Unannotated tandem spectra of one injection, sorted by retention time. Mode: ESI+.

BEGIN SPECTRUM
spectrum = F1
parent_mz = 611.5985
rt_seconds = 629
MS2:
200.9995: 77;
214.1971: 48;
242.9713: 44;
272.2523: 48;
295.2480: 44;
301.7780: 49;
481.8163: 51;
571.4288: 52;
573.5309: 43;
576.4940: 46;
584.1683: 43;
601.0443: 72;
601.5641: 70;
604.6645: 45;
608.7945: 46;
609.0701: 100;
609.5676: 96;
610.0652: 66
END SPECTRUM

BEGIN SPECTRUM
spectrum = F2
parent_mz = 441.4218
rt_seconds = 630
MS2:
199.1086: 48;
227.0083: 47;
239.9720: 39;
243.1636: 60;
247.1922: 45;
288.0373: 37;
293.2785: 65;
306.9489: 47;
354.3989: 43;
372.4117: 38;
375.3047: 65;
399.3089: 45;
416.8763: 46;
438.3267: 42;
439.3206: 96;
439.3723: 100;
439.4344: 41;
439.8713: 53
END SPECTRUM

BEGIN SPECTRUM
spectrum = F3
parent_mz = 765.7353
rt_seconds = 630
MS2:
165.0462: 26;
226.9936: 31;
229.0004: 24;
243.1108: 24;
266.0175: 30;
285.3000: 34;
288.9878: 24;
319.2851: 30;
348.3973: 24;
363.0013: 39;
375.3281: 23;
388.9771: 25;
428.3831: 24;
497.4133: 34;
499.0049: 46;
537.4100: 100;
592.4358: 25;
640.5733: 24
END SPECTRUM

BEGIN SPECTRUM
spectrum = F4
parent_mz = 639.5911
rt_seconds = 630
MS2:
127.1048: 55;
133.0182: 51;
156.0986: 58;
166.0526: 51;
249.1136: 48;
261.1813: 48;
262.1855: 46;
266.0272: 56;
279.2207: 55;
284.9018: 52;
500.4913: 49;
501.3597: 54;
555.4904: 52;
569.4294: 76;
570.4449: 79;
591.4240: 48;
637.4828: 100;
637.5507: 55
END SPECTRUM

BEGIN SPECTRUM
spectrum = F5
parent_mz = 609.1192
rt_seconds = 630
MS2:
135.0269: 52;
142.9672: 60;
158.9944: 46;
173.1900: 47;
192.2227: 51;
204.1520: 48;
226.9994: 100;
243.2287: 62;
273.2678: 56;
330.3021: 51;
386.3286: 49;
405.0087: 49;
449.4126: 49;
473.0175: 55;
510.9487: 46;
567.2199: 64;
572.4401: 50;
606.5374: 92
END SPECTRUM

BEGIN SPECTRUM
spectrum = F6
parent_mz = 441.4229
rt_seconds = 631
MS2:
114.0647: 28;
159.0255: 26;
223.1941: 26;
238.0980: 24;
239.0047: 26;
270.1581: 26;
305.1034: 20;
315.2902: 38;
339.2837: 30;
347.3105: 24;
354.3329: 30;
399.4128: 29;
406.3750: 25;
417.8805: 38;
420.6963: 36;
438.4558: 28;
439.4286: 21;
439.4642: 100
END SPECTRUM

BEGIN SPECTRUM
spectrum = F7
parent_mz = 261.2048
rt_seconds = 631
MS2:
106.1168: 81;
219.1883: 70;
232.2570: 83;
259.1867: 68;
259.2155: 100
END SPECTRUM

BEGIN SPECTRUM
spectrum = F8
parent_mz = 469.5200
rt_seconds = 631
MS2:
116.0970: 17;
144.0813: 19;
167.0986: 18;
184.9760: 21;
210.2005: 24;
211.0554: 18;
266.0726: 30;
395.3308: 18;
395.9146: 21;
396.8975: 39;
427.4577: 21;
458.4937: 22;
466.7285: 53;
467.3740: 20;
467.4259: 18;
467.5037: 31;
467.7311: 100;
467.8333: 18
END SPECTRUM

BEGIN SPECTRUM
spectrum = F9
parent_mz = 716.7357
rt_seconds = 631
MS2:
159.0284: 8;
227.0479: 7;
268.3342: 5;
313.2604: 5;
325.3969: 5;
365.0931: 5;
385.3562: 6;
389.0099: 5;
445.0476: 6;
463.4500: 6;
519.6666: 6;
536.6859: 22;
537.6903: 5;
554.7022: 100;
555.7062: 37;
556.7128: 7;
678.8854: 7;
699.8049: 8
END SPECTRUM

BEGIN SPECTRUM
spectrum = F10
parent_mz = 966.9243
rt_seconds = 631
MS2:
227.0453: 9;
480.7601: 10;
502.5422: 100;
503.5433: 19;
524.5230: 10;
558.5518: 9;
559.5474: 9;
685.7582: 12;
757.8402: 11;
835.8572: 33;
836.8654: 24;
899.0302: 52;
899.1188: 13;
900.0355: 51;
901.0355: 12;
903.0051: 9;
921.0152: 44;
922.0171: 33
END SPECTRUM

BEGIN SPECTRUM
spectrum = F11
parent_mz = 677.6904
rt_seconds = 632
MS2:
135.1378: 100;
160.0338: 62;
185.1682: 65;
241.2714: 65;
247.3054: 67;
258.2072: 62;
261.2090: 62;
331.3144: 64;
373.3180: 99;
426.4055: 86;
473.0139: 64;
473.1048: 68;
599.7678: 69;
629.6727: 81;
642.6806: 76;
643.1785: 75;
674.7586: 74;
675.8120: 83
END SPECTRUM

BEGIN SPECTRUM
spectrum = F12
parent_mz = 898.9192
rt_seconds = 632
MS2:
244.1270: 4;
502.4377: 100;
503.4413: 24;
504.4490: 5;
670.5833: 3;
684.6037: 10;
726.6584: 7;
727.6665: 5;
756.6800: 4;
880.8306: 6;
881.8357: 4
END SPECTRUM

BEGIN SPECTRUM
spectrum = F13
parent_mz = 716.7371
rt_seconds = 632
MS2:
135.1422: 5;
227.2464: 8;
264.3220: 25;
282.3357: 41;
283.3398: 23;
296.2816: 7;
300.3517: 18;
301.3543: 6;
314.2933: 7;
315.3225: 8;
506.5535: 5;
536.5753: 20;
554.5922: 100;
555.5936: 41;
556.6022: 16;
698.6649: 9;
699.6632: 7;
713.5995: 5
END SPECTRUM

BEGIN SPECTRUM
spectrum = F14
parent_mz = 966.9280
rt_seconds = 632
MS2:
225.0765: 12;
262.1462: 12;
442.3902: 11;
457.3656: 10;
502.4366: 100;
503.4405: 45;
504.4383: 14;
726.6674: 16;
757.6646: 16;
835.6899: 46;
836.6947: 41;
880.8254: 11;
898.8452: 83;
899.8484: 48;
900.8480: 12;
920.8291: 87;
921.8344: 36;
922.8361: 16
END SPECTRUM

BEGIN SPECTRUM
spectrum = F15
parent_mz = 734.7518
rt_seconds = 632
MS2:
226.9931: 15;
227.2498: 16;
252.3174: 13;
254.2648: 8;
264.3220: 27;
265.3077: 17;
282.3362: 70;
283.3411: 9;
300.3516: 15;
536.5747: 25;
554.5901: 89;
555.5955: 32;
556.5978: 15;
572.6047: 100;
573.6068: 29;
716.6760: 14;
731.6011: 10;
731.6561: 17
END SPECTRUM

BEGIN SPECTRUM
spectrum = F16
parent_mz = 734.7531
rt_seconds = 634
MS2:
227.2471: 13;
252.3188: 15;
264.3243: 23;
265.3037: 13;
282.3355: 84;
283.3399: 15;
300.3506: 33;
363.0137: 14;
536.5724: 16;
554.5909: 77;
555.5905: 34;
555.6697: 14;
556.5901: 16;
572.6014: 100;
573.6063: 67;
574.6113: 20;
718.6725: 13;
733.0025: 13
END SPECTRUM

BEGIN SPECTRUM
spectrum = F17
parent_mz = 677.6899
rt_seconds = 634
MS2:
94.0880: 59;
159.0050: 55;
215.1472: 49;
227.0012: 64;
257.1530: 75;
259.1867: 67;
261.1629: 100;
263.1807: 61;
400.8334: 63;
407.2047: 52;
445.3572: 49;
475.0314: 70;
527.4721: 51;
541.9380: 55;
655.5739: 64;
661.5885: 83;
675.5783: 82;
675.6924: 87
END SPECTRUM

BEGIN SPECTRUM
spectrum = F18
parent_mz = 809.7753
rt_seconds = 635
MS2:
201.1232: 42;
301.2071: 53;
373.2635: 71;
385.3428: 64;
415.3209: 44;
429.3605: 45;
441.4727: 38;
461.5373: 66;
479.5608: 35;
497.5151: 99;
535.5005: 35;
553.5101: 37;
569.5713: 44;
693.7286: 35;
721.7438: 100;
722.7498: 58;
791.8544: 47;
792.8582: 44
END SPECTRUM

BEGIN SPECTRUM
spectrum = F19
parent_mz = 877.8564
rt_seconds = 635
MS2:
227.0434: 81;
266.0771: 58;
299.3182: 44;
387.4065: 100;
441.4752: 46;
447.4416: 65;
457.4583: 97;
475.5018: 60;
537.5189: 56;
563.5811: 54;
606.1368: 48;
635.6309: 77;
649.6600: 50;
680.9030: 45;
715.9179: 50;
791.8510: 44;
832.8706: 45;
875.9034: 49
END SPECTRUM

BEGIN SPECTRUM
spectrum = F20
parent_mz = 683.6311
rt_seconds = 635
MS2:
133.0471: 65;
149.1866: 88;
184.1829: 72;
227.0438: 71;
237.2102: 71;
244.0384: 72;
268.2173: 65;
305.3806: 78;
363.0864: 65;
483.9593: 100;
486.0234: 71;
545.6458: 68;
566.7456: 72;
583.5204: 68;
613.5969: 90;
616.5433: 69;
680.7672: 97;
681.7224: 68
END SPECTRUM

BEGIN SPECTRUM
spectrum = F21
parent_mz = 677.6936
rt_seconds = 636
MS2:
159.0269: 46;
203.0483: 38;
206.1767: 46;
227.0531: 54;
257.2081: 58;
266.0717: 56;
321.3016: 37;
348.4223: 41;
349.3364: 38;
354.3161: 42;
441.4846: 100;
465.4935: 41;
551.4532: 40;
609.3157: 38;
641.2151: 41;
647.6816: 41;
661.7231: 48;
669.2148: 39
END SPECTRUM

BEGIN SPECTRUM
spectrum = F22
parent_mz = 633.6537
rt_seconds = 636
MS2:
159.0249: 74;
163.1495: 22;
171.1349: 21;
213.1653: 29;
227.0433: 100;
257.0752: 24;
259.2302: 26;
260.1602: 26;
334.0860: 26;
363.0730: 62;
431.0945: 68;
499.1058: 32;
500.0927: 28;
561.4991: 22;
569.5505: 45;
615.9802: 22;
631.5317: 30;
631.7057: 31
END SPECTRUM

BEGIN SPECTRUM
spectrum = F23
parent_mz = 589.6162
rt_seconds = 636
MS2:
122.1097: 19;
142.1118: 19;
172.1647: 32;
173.1486: 100;
186.1706: 18;
247.3043: 19;
251.0233: 18;
297.2938: 19;
321.0056: 19;
384.1520: 20;
390.0233: 19;
503.5520: 22;
525.5122: 27;
529.6025: 21;
552.5472: 20;
554.6101: 22;
573.6236: 31;
586.6926: 19
END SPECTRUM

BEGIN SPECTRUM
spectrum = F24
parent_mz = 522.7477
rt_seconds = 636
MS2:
151.9287: 64;
165.1535: 61;
184.9626: 95;
227.0356: 67;
253.0800: 75;
253.1307: 62;
283.2982: 75;
320.9901: 89;
351.4226: 64;
389.0065: 100;
441.4812: 63;
455.4865: 67;
503.5146: 87;
519.7836: 66;
520.0196: 79;
520.5327: 91;
520.7943: 86;
521.0457: 68
END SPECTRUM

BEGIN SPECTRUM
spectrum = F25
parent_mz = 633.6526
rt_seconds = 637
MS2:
122.1427: 32;
139.1360: 41;
159.0551: 33;
171.1289: 62;
200.1768: 34;
213.1584: 34;
215.1740: 33;
227.0407: 81;
262.2797: 61;
295.0592: 49;
363.0725: 100;
431.0888: 42;
473.3923: 38;
502.4718: 40;
541.6135: 32;
548.7458: 32;
569.5423: 49;
631.7080: 32
END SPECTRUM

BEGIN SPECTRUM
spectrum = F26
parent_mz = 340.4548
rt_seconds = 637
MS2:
131.1372: 71;
143.0885: 93;
151.0983: 95;
157.0786: 100;
175.1068: 63;
209.2426: 64;
224.9773: 64;
271.1814: 98;
276.0797: 71;
294.2374: 66;
328.3166: 92;
338.2490: 78
END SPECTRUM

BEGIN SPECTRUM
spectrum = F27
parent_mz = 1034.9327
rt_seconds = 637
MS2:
209.1188: 9;
227.0422: 9;
271.0864: 7;
289.2307: 7;
333.2825: 7;
431.0926: 12;
441.4808: 8;
502.5342: 11;
588.6752: 7;
762.1288: 7;
768.8340: 57;
769.8356: 19;
899.0286: 100;
899.1204: 10;
900.0281: 43;
901.0422: 15;
903.0231: 7;
989.0264: 8
END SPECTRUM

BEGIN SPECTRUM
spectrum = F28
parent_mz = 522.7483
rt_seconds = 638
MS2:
133.1114: 44;
184.1044: 47;
200.9929: 42;
226.9992: 47;
248.2867: 50;
272.2637: 43;
284.9503: 39;
301.9751: 44;
423.2493: 39;
443.3978: 71;
453.4006: 43;
455.3517: 44;
456.9311: 39;
485.3839: 46;
485.8926: 47;
520.4435: 47;
520.4844: 39;
520.6913: 100
END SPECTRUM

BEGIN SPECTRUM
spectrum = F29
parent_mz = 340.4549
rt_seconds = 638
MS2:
221.1806: 44;
298.3553: 41;
323.2392: 54;
338.3294: 46;
338.4126: 100
END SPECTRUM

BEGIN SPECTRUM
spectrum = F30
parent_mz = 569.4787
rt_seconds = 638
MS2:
126.0585: 45;
153.0794: 36;
226.9971: 78;
231.1418: 50;
276.8532: 39;
294.9940: 35;
313.2471: 50;
362.9982: 100;
364.0017: 34;
386.3066: 35;
404.1098: 34;
432.0122: 40;
435.0367: 34;
442.7486: 36;
478.3036: 40;
566.4489: 35;
566.4997: 42;
567.4825: 35
END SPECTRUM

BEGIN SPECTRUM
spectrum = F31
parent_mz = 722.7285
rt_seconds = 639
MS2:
217.1508: 73;
226.9976: 61;
252.9298: 62;
274.2603: 62;
282.3331: 62;
302.1549: 63;
305.1953: 70;
311.3542: 72;
369.2836: 62;
402.3123: 62;
490.4252: 66;
566.9936: 70;
602.4901: 69;
692.6064: 66;
718.5573: 65;
718.9510: 76;
719.5284: 77;
719.9689: 100
END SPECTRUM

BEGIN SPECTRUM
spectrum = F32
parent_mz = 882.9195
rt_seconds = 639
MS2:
200.9547: 24;
220.9462: 23;
226.9495: 73;
242.9263: 23;
362.9269: 23;
433.8821: 24;
441.2896: 40;
466.5377: 100;
467.5371: 35;
468.4020: 28;
468.5399: 23;
469.2971: 45;
469.3272: 31;
471.9613: 23;
749.4706: 36;
878.5992: 38;
879.5892: 42;
880.6169: 32
END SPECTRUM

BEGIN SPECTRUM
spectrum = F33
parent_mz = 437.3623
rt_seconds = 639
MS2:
111.0415: 84;
170.9996: 80;
226.9905: 72;
232.8947: 98;
232.9798: 74;
241.1217: 70;
293.0600: 86;
339.1428: 72;
371.2552: 100;
374.2592: 84;
388.8599: 88;
391.2962: 84;
393.2192: 74;
395.0915: 76;
417.3208: 92;
434.2829: 96
END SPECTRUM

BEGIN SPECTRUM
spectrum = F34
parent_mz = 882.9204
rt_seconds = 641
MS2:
158.9635: 40;
226.9502: 80;
261.0625: 26;
270.9742: 35;
362.9258: 36;
378.9395: 27;
460.2796: 28;
466.5374: 100;
467.5335: 34;
469.2894: 41;
477.1589: 29;
530.8568: 26;
608.8657: 34;
748.4641: 71;
749.4717: 35;
814.5271: 28;
878.6049: 46;
879.6071: 41
END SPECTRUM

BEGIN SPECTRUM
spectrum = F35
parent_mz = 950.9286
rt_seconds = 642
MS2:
222.1667: 11;
226.9493: 14;
242.9205: 16;
270.9746: 16;
362.9260: 14;
374.3446: 12;
441.2952: 100;
442.2976: 44;
459.3143: 10;
530.5216: 12;
553.3461: 10;
682.0034: 10;
882.6624: 48;
883.6628: 47;
884.6618: 13;
947.5906: 26;
948.5737: 20;
948.6526: 11
END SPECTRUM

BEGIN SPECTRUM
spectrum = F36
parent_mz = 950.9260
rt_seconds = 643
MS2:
226.9533: 30;
227.9479: 10;
308.8884: 10;
336.9275: 11;
430.9057: 13;
441.2964: 100;
442.3009: 49;
443.3080: 15;
495.3032: 11;
530.5294: 13;
533.5936: 11;
541.0447: 12;
585.8599: 11;
882.6676: 58;
883.6672: 26;
884.6619: 33;
948.5901: 17;
948.8354: 12
END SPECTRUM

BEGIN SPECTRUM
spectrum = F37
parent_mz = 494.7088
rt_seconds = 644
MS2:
90.9739: 18;
137.0565: 16;
158.9630: 27;
184.8935: 21;
226.9508: 100;
237.0849: 16;
244.1181: 15;
264.2247: 16;
283.1749: 29;
284.2775: 20;
362.9243: 30;
381.7979: 20;
430.9190: 17;
450.9973: 18;
463.2718: 15;
491.3097: 17;
492.2981: 34;
492.5460: 31
END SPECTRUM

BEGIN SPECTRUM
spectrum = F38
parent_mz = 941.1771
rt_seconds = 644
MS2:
226.9518: 10;
333.8792: 7;
345.0226: 6;
349.9070: 6;
353.0552: 7;
362.9292: 11;
434.2917: 7;
520.4680: 6;
522.5967: 100;
522.7668: 7;
523.5976: 31;
524.6049: 13;
545.9647: 7;
633.3875: 6;
634.8843: 6;
648.8178: 7;
770.8793: 6;
938.5810: 8
END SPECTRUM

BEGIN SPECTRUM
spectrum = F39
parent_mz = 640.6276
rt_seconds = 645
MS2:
226.9482: 100;
265.9586: 56;
272.1921: 46;
301.1400: 41;
313.2223: 56;
323.2023: 43;
401.9382: 51;
432.9384: 45;
471.2490: 46;
569.3114: 83;
597.4277: 47;
629.9581: 42;
636.2770: 46;
637.3898: 44;
637.4879: 53;
637.9528: 50;
638.4673: 100;
640.6229: 47
END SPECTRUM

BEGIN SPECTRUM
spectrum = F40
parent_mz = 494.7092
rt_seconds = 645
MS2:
156.9820: 18;
158.9659: 42;
196.7773: 17;
226.7811: 18;
226.9510: 100;
242.2891: 23;
285.8169: 27;
294.9572: 28;
378.8580: 18;
427.2977: 22;
429.9710: 24;
434.1895: 18;
437.1921: 17;
453.8638: 22;
455.3047: 21;
463.7551: 19;
465.2860: 21;
492.2911: 21
END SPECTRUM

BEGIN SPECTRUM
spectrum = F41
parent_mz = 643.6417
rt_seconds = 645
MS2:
116.0747: 13;
158.9642: 12;
159.0679: 9;
207.1019: 9;
213.1294: 9;
226.9520: 12;
315.0454: 10;
371.2126: 10;
387.2094: 19;
508.2997: 9;
597.4006: 10;
607.4033: 10;
608.3647: 10;
640.4405: 100;
640.6525: 9;
640.9434: 93;
641.4490: 34;
641.9460: 16
END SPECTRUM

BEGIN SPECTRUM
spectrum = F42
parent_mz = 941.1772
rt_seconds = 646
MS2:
226.9520: 11;
264.2061: 4;
320.8744: 4;
362.8508: 4;
364.0039: 4;
441.2930: 14;
500.0484: 4;
522.5952: 100;
523.5969: 38;
524.6032: 4;
566.8839: 6;
593.2905: 4;
613.2229: 4;
634.8695: 6;
634.9478: 4;
736.6041: 5;
820.3422: 4;
939.5950: 4
END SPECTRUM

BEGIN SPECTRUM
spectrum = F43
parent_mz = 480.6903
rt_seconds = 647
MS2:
441.2994: 100;
442.3020: 32;
443.3041: 4
END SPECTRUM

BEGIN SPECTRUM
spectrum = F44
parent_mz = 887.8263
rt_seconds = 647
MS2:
203.0334: 48;
226.9506: 100;
259.0795: 46;
265.9652: 44;
283.2696: 36;
374.2598: 38;
389.0646: 37;
417.8216: 37;
441.3020: 75;
442.3242: 34;
442.8767: 45;
467.5419: 59;
468.5363: 36;
472.9178: 48;
643.4562: 38;
713.4565: 37;
749.6479: 50;
885.3492: 37
END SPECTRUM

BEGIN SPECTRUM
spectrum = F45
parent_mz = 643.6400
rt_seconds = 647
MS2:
158.9701: 7;
218.9254: 7;
226.9490: 13;
341.1688: 14;
387.2166: 10;
388.2258: 7;
430.9165: 11;
442.8850: 11;
478.5419: 7;
597.2566: 8;
597.4128: 18;
598.4083: 7;
601.3236: 7;
640.4421: 100;
640.8705: 10;
640.9482: 98;
641.4478: 84;
641.9467: 23
END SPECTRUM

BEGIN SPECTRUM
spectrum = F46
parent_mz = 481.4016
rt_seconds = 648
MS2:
441.2984: 100;
442.2997: 28;
442.4317: 5;
443.3031: 4;
479.2425: 4
END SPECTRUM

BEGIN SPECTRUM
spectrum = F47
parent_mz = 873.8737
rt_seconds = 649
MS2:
128.9510: 7;
226.9502: 23;
265.9596: 8;
315.1653: 8;
329.1670: 10;
417.3780: 7;
430.9171: 13;
441.2943: 100;
442.3006: 20;
453.2976: 9;
454.3064: 15;
455.3105: 60;
456.3151: 28;
457.2673: 40;
457.3132: 8;
529.0286: 7;
593.2803: 8;
871.5717: 8
END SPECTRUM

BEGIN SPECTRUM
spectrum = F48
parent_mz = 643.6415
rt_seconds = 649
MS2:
126.0908: 5;
226.9492: 7;
294.9602: 5;
301.1764: 10;
341.1710: 8;
355.2986: 5;
369.2032: 7;
387.2148: 15;
388.2144: 7;
404.9179: 6;
551.1521: 5;
597.4174: 6;
639.3612: 5;
639.4064: 7;
640.4422: 100;
640.9434: 71;
641.4481: 58;
641.9507: 15
END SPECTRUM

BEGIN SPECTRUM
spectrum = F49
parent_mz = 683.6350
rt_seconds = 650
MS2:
171.1375: 47;
178.1230: 53;
226.9536: 93;
235.1409: 48;
244.1154: 59;
263.1209: 69;
264.2687: 55;
303.1503: 50;
379.9153: 64;
441.2869: 74;
613.3563: 100;
634.8765: 52;
635.3378: 50;
639.4619: 48;
666.6368: 49;
670.6342: 48;
680.4278: 74;
681.3872: 47
END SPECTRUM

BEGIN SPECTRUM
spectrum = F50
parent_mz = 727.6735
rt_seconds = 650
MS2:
161.0689: 71;
199.0834: 52;
261.1391: 55;
264.1636: 58;
291.9507: 51;
294.9260: 56;
306.9017: 50;
311.1829: 54;
381.3050: 50;
404.9129: 54;
455.3096: 50;
560.4888: 56;
574.3776: 50;
581.4180: 54;
640.4332: 55;
657.8303: 52;
711.5953: 60;
724.5938: 100
END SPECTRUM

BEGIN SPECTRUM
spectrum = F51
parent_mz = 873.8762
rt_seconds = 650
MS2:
226.9469: 18;
329.1703: 9;
362.9194: 12;
368.2595: 8;
401.9388: 10;
441.2977: 90;
442.3018: 23;
453.2994: 16;
454.2881: 9;
455.3090: 100;
456.3222: 23;
457.2696: 20;
457.3272: 12;
458.2758: 14;
498.9092: 10;
605.8990: 8;
870.6004: 8;
871.5498: 12
END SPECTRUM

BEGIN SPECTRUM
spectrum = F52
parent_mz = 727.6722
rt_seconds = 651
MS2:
158.9643: 100;
164.9293: 60;
243.9405: 70;
307.1830: 62;
311.2188: 92;
312.2356: 63;
320.8531: 67;
321.8661: 66;
348.1668: 78;
387.2359: 73;
455.3166: 66;
460.8652: 64;
612.4367: 70;
659.4212: 64;
686.4309: 82;
718.3281: 78;
725.4393: 78;
725.5301: 86
END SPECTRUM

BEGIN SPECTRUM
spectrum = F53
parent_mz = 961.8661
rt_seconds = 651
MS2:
226.9502: 57;
228.9514: 33;
265.9648: 37;
311.2871: 34;
320.8692: 33;
351.0275: 37;
365.1075: 36;
407.3043: 35;
430.9159: 43;
441.2960: 51;
442.3051: 39;
453.8446: 37;
455.3239: 54;
497.3051: 37;
498.3167: 37;
566.8948: 44;
659.3668: 100;
800.5155: 34
END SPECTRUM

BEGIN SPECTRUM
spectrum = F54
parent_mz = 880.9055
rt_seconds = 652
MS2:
226.9496: 100;
273.0681: 23;
430.9017: 25;
441.2985: 44;
442.2928: 29;
455.3185: 49;
459.2633: 29;
466.5323: 36;
467.5427: 28;
566.8823: 29;
608.8798: 23;
619.4737: 24;
640.6985: 25;
666.3525: 22;
704.5045: 21;
802.0186: 23;
815.4986: 38;
877.8780: 37
END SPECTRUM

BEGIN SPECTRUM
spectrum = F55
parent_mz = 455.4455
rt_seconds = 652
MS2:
144.8675: 36;
171.0096: 36;
175.0191: 87;
201.1996: 34;
228.2566: 44;
250.8818: 36;
265.9672: 47;
298.3004: 47;
320.8677: 48;
393.2062: 44;
419.2932: 35;
450.9841: 45;
452.4840: 33;
453.2024: 53;
453.2686: 34;
453.3014: 97;
453.3534: 34;
453.4872: 100
END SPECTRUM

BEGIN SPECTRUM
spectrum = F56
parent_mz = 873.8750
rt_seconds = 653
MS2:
158.9601: 6;
226.9511: 15;
265.9535: 5;
315.1533: 7;
329.1678: 5;
347.2618: 4;
441.2960: 95;
442.2998: 34;
453.2983: 7;
454.2957: 4;
455.3109: 100;
456.3156: 30;
457.2659: 8;
457.3179: 12;
458.2878: 8;
593.2928: 4;
869.5110: 5;
869.5775: 5
END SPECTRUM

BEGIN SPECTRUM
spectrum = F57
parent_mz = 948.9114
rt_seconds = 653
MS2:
300.9937: 11;
336.9324: 11;
393.2141: 12;
409.0854: 11;
441.2958: 100;
442.3023: 25;
522.5970: 28;
523.5950: 11;
524.3192: 11;
524.5743: 10;
676.8918: 10;
777.3736: 10;
880.6467: 80;
881.6487: 49;
882.1394: 11;
882.6526: 13;
884.7634: 10;
903.6236: 12
END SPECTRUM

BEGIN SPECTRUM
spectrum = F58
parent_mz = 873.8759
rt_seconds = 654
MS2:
158.9703: 3;
226.9502: 4;
315.1566: 3;
330.1704: 3;
438.5036: 3;
441.2959: 100;
442.2994: 26;
443.2682: 3;
443.3005: 5;
453.2950: 5;
455.3116: 94;
456.3158: 29;
457.2711: 7;
457.3066: 6;
459.3223: 4;
593.2776: 3;
605.8974: 4;
708.5649: 3
END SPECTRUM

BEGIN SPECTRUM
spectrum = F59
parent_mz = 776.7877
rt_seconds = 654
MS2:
176.1132: 8;
267.0981: 8;
340.2802: 76;
341.2874: 21;
362.9342: 11;
396.2715: 14;
494.3865: 11;
520.4319: 12;
566.4315: 20;
643.4625: 9;
708.5743: 100;
709.5737: 35;
710.5767: 27;
730.5553: 22;
772.4932: 13;
773.4960: 8;
774.5096: 12;
774.8672: 22
END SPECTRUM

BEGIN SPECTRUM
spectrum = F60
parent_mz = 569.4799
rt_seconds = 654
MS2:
158.9641: 76;
215.0503: 39;
226.9484: 89;
227.9550: 47;
247.8223: 56;
294.9361: 60;
313.1758: 39;
315.1577: 45;
336.9258: 42;
362.9245: 46;
362.9789: 40;
385.2115: 38;
403.3119: 47;
430.9088: 100;
548.3574: 39;
550.5432: 42;
566.6296: 74;
567.6640: 48
END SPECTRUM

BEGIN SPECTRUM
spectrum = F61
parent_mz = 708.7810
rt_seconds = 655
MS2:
170.0359: 6;
340.2830: 100;
341.1713: 5;
341.2861: 17;
396.2719: 19;
397.2774: 9;
410.2863: 6;
438.3160: 6;
480.3611: 6;
494.3839: 11;
520.4380: 7;
536.4265: 9;
537.4276: 6;
566.4339: 8;
644.4633: 6;
690.5626: 11;
692.5598: 7;
706.4883: 6
END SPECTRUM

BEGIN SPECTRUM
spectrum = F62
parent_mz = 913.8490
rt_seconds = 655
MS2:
158.9635: 55;
226.9542: 82;
286.0085: 29;
294.9366: 44;
340.2756: 84;
393.1879: 29;
430.9202: 48;
441.2894: 32;
455.3092: 30;
480.5461: 74;
494.5679: 100;
495.5707: 37;
505.1822: 28;
515.3212: 45;
536.4267: 40;
730.5754: 33;
782.5441: 29;
866.5213: 29
END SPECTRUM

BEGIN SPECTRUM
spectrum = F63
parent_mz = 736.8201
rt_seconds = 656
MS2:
158.9635: 22;
216.9015: 26;
226.9503: 100;
227.9570: 22;
265.2556: 26;
301.3021: 27;
307.1914: 27;
309.8964: 23;
319.2546: 24;
376.2791: 30;
403.8322: 27;
416.2245: 22;
430.9187: 46;
441.2991: 22;
469.9194: 22;
498.8992: 26;
578.4492: 31;
657.3769: 22
END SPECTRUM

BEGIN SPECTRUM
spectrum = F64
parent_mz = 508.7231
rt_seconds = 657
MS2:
121.1012: 31;
144.0767: 31;
155.0685: 32;
226.9461: 27;
256.2664: 46;
256.2991: 27;
260.2307: 26;
264.2664: 27;
284.2905: 46;
363.7993: 30;
440.1637: 26;
441.2963: 100;
441.3792: 29;
442.3008: 38;
442.8602: 30;
471.8025: 30;
487.7699: 29;
506.3776: 32
END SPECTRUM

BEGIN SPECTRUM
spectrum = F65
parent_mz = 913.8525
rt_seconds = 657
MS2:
157.0071: 37;
158.9628: 32;
226.9517: 89;
370.2830: 33;
441.0867: 39;
441.2957: 39;
467.3918: 33;
480.5492: 75;
481.5579: 65;
482.3625: 32;
494.5605: 64;
495.5753: 100;
566.4766: 32;
583.2728: 36;
584.4266: 37;
708.5886: 42;
854.7921: 33;
868.5168: 34
END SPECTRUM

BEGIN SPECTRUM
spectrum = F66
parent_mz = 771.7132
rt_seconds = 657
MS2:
96.0786: 19;
175.1461: 19;
203.1356: 21;
226.9515: 100;
226.9881: 21;
295.1899: 20;
340.1373: 19;
362.9360: 22;
379.1876: 17;
430.9214: 51;
498.9033: 46;
499.9187: 28;
634.8705: 30;
638.8247: 21;
689.2661: 18;
702.8533: 21;
705.4221: 19;
706.6251: 36
END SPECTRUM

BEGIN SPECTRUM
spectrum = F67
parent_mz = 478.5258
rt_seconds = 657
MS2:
141.1271: 13;
141.1695: 13;
149.0221: 29;
199.0306: 11;
293.1748: 12;
309.8198: 13;
325.0653: 15;
344.1524: 12;
355.3971: 11;
421.3553: 11;
434.3319: 18;
441.2950: 100;
442.3034: 19;
459.2813: 26;
471.6988: 14;
474.9582: 11;
475.4627: 11;
476.3164: 11
END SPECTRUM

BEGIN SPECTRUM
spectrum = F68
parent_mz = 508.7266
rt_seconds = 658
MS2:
226.9490: 24;
243.1222: 29;
254.2839: 27;
256.2639: 69;
256.3080: 27;
268.2968: 25;
282.3362: 25;
284.2867: 39;
303.8427: 25;
308.9063: 23;
317.7636: 22;
325.3558: 23;
371.1484: 24;
372.1728: 24;
441.3002: 100;
442.2938: 33;
476.2598: 23;
494.6576: 23
END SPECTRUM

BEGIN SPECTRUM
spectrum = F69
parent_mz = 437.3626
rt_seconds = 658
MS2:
150.0248: 73;
163.0067: 75;
184.8806: 70;
185.8965: 85;
186.8853: 68;
198.1165: 75;
239.8202: 80;
242.2836: 72;
252.8724: 97;
265.1806: 73;
270.3081: 78;
279.8843: 70;
300.9745: 100;
338.2098: 80;
369.2040: 87;
419.2301: 85;
420.2655: 68;
434.2791: 80
END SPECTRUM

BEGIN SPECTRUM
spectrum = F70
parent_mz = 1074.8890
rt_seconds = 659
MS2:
219.0933: 21;
226.9519: 28;
280.1448: 100;
281.1441: 54;
310.1175: 27;
323.1543: 28;
366.1794: 72;
399.2120: 18;
410.2075: 46;
430.9094: 21;
430.9496: 18;
454.2374: 45;
455.2376: 24;
472.9108: 20;
498.2600: 29;
668.4324: 19;
937.4634: 19;
973.3587: 24
END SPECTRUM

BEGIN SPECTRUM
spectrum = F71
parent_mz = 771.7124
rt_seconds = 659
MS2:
95.0826: 18;
158.9635: 30;
226.9498: 100;
265.9620: 17;
268.9628: 17;
284.1611: 22;
313.2824: 31;
362.9278: 26;
413.2590: 19;
430.9140: 27;
498.9033: 28;
566.8874: 26;
578.4455: 27;
634.8785: 23;
642.6269: 21;
706.6332: 18;
710.9230: 17;
767.5453: 17
END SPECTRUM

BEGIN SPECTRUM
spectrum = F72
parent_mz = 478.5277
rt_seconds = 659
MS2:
127.1496: 17;
128.1572: 13;
141.1631: 15;
149.0220: 27;
210.9566: 15;
225.1273: 16;
275.1631: 23;
276.1919: 17;
293.1665: 14;
294.9438: 14;
297.1553: 14;
341.1948: 13;
411.2028: 14;
414.0400: 15;
433.3253: 19;
434.3376: 23;
441.2962: 100;
459.2733: 22
END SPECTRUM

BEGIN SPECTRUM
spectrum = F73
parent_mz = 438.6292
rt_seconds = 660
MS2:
214.2546: 63;
239.1461: 66;
265.9557: 70;
307.1606: 66;
329.1425: 100;
338.3052: 95;
371.1566: 64;
372.9604: 68;
407.2267: 70;
423.3796: 64;
435.8376: 77
END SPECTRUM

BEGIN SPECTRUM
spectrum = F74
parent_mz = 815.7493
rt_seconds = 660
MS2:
151.1444: 45;
158.9661: 100;
200.9496: 50;
226.9502: 79;
340.7322: 44;
345.0021: 44;
345.2423: 47;
362.9261: 55;
455.3160: 95;
480.5467: 45;
498.3256: 47;
610.9693: 43;
626.4594: 47;
710.4337: 47;
770.8348: 50;
811.5387: 61;
812.5624: 69;
813.5439: 62
END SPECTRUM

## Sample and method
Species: Cyanobacteria
Mass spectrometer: maXis
Study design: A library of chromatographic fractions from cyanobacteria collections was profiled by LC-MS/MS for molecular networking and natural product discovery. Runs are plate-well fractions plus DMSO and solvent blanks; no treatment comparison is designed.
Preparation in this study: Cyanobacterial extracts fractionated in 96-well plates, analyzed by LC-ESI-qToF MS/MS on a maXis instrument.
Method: LC-ESI-qToF MS/MS, maXis
Project: Cyanobacteria
